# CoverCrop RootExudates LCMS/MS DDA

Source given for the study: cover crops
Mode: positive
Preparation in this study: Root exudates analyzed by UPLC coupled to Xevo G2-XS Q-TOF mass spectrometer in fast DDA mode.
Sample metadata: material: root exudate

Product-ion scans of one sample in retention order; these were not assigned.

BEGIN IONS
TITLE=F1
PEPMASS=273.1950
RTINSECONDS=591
77.0038 21
103.0600 15
135.1011 13
138.9627 18
192.0552 23
217.1375 15
245.1339 19
246.1239 12
256.2116 14
259.1396 100
END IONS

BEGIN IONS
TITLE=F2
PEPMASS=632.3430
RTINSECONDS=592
375.1847 19
407.1624 31
465.2746 25
491.3379 83
509.3543 28
568.7842 25
589.3187 79
589.3428 24
590.3223 49
632.3427 100
END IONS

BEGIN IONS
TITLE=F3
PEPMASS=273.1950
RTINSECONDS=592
71.0853 45
115.0552 42
131.0940 34
150.1025 38
160.0791 42
161.1032 49
200.0795 38
232.1278 48
243.1182 39
259.1361 100
END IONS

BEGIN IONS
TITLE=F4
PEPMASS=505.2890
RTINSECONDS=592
184.0715 47
266.8820 18
304.2716 20
311.0316 25
317.2043 32
317.2190 29
383.1192 100
424.1399 31
424.1570 32
437.2102 18
END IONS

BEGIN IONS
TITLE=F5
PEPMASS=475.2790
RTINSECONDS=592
106.0658 22
138.0991 19
195.1557 27
335.2002 25
363.2647 19
364.1587 25
393.3705 26
413.3122 28
457.2946 100
458.2941 43
END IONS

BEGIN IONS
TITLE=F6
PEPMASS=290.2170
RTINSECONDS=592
83.0859 100
93.0734 72
113.0908 59
124.0757 67
133.1057 97
178.1275 67
196.1778 81
222.1284 57
275.1666 82
275.1770 80
END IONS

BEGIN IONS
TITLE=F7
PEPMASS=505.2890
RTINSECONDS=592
317.2000 29
317.2129 31
382.1347 19
383.1154 51
383.1291 56
387.1526 20
424.1248 27
424.1425 100
452.2634 29
487.2938 16
END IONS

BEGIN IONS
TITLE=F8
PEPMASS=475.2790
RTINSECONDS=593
104.0524 17
167.1066 15
229.0890 18
235.1680 24
274.7277 19
331.1910 21
359.1865 26
457.2369 20
457.2867 52
457.3008 100
END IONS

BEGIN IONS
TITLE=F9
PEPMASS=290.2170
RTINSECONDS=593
119.0849 100
119.0945 69
123.1225 97
137.0995 63
161.1474 71
164.1142 58
205.0949 79
217.1583 95
234.1038 79
260.1472 79
END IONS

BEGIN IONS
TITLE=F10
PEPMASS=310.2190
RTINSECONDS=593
135.1210 28
149.1315 18
195.1208 32
198.1497 43
209.1390 22
237.0753 31
265.1077 22
279.1230 65
294.1370 23
294.1498 100
END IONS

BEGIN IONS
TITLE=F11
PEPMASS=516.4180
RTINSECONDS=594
498.4316 100
499.4367 33
END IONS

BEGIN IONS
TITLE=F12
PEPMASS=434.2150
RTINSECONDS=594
139.0788 42
201.1558 99
208.1710 42
217.1183 100
243.1742 50
353.2485 49
372.3065 70
373.3075 91
377.2849 49
398.6998 42
END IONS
